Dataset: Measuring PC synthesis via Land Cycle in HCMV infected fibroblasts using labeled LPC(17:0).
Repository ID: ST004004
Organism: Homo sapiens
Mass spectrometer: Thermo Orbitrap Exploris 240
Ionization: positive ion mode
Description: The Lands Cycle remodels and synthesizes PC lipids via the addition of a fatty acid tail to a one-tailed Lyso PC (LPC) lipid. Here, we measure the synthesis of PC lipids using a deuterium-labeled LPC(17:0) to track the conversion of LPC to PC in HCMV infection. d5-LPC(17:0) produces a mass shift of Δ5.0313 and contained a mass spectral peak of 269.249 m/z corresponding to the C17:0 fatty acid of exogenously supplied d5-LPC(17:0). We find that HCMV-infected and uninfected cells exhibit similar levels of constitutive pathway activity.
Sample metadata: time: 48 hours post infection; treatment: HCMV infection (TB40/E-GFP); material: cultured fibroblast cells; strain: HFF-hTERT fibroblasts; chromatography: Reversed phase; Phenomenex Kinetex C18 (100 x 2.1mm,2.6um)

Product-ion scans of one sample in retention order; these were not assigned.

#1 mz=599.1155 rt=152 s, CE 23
599.115/100

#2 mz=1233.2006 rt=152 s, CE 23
599.116/100
657.075/18
600.120/12
237.075/8
621.160/7
429.119/6
193.050/6
1006.249/5
622.163/4
1154.258/3

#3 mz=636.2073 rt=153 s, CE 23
631.686/100
301.004/85
76.968/85
174.912/83
159.878/77

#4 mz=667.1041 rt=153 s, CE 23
600.119/100
73.065/54
90.977/27
599.114/16
437.116/12
163.915/11
655.724/10

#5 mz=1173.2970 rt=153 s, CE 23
599.115/100
600.118/28
601.125/7
447.911/7
508.527/7
1145.382/6

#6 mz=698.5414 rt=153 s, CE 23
239.095/100
295.103/89
369.122/87
221.085/79
599.115/67
504.580/43
87.044/42
264.279/41
492.684/39
150.120/37

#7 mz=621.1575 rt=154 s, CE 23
621.159/100
577.134/14
193.050/7
149.023/2
237.076/2

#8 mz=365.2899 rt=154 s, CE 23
332.958/100
59.049/89
333.956/41
247.985/41
151.945/33
170.801/33
306.109/32
231.736/30

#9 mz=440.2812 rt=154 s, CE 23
311.130/100
440.280/12

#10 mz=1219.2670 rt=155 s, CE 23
643.141/100
599.115/31
600.120/7
644.146/4

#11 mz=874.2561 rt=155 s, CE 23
857.229/100
193.050/9
813.199/9
858.234/6
769.178/4

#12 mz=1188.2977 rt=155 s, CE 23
599.115/100
193.049/61
577.134/54
769.177/52
385.092/52
600.119/49
237.075/49
429.117/46
1153.263/43
621.159/34

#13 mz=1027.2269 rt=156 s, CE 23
599.116/100
451.100/32
600.120/25
1027.223/25
820.917/14
818.917/14
878.870/10
640.572/8
419.245/7
399.030/7

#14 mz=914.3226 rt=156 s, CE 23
102.128/100
599.113/8
357.032/4
438.073/4
544.921/4
858.764/4
230.020/4
333.162/4

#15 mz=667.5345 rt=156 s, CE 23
599.116/100
600.120/30
90.977/23
73.065/13
579.142/6
587.799/4
266.753/3
555.582/3

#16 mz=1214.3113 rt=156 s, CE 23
599.115/100
600.121/32
621.160/14
129.879/9
1026.325/9
661.918/9
478.652/9
294.365/9
512.099/8
354.350/8

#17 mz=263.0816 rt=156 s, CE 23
263.081/100
73.946/1
50.077/1

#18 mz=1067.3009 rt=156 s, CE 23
1050.273/100
599.116/54
600.120/16
193.050/7
429.119/7
1049.282/6
601.118/5
986.047/5
651.020/4
407.801/4

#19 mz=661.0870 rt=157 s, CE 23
661.086/100
633.093/2
82.945/2
193.050/1
589.064/1
607.075/1

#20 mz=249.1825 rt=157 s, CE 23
249.183/100
120.883/1
134.139/1
57.994/1

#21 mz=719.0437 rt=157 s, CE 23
599.116/100
142.939/5
661.087/4
161.118/3

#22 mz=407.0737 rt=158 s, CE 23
407.074/100
345.666/1

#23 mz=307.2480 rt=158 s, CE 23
268.019/100
104.109/100
80.045/79

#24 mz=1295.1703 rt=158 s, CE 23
599.116/100
600.118/17
719.042/11
202.089/3

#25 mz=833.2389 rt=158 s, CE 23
816.211/100
815.210/10
355.069/9
599.115/7
356.071/7
193.050/5
239.095/3

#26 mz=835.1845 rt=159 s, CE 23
835.184/100
599.117/1

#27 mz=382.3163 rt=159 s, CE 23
62.035/100
164.872/77
334.260/77
310.198/72

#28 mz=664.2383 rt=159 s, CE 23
577.133/100
193.049/43
621.165/36
295.131/33
412.785/32
225.231/31
221.813/30
260.212/30

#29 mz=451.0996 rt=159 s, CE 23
451.100/100
425.015/1
307.045/1
118.148/1
129.936/1
52.062/1
67.899/1

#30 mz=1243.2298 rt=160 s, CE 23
599.116/100
600.119/22
601.126/6
202.065/5
869.226/4
199.837/4
230.829/4
1003.096/3
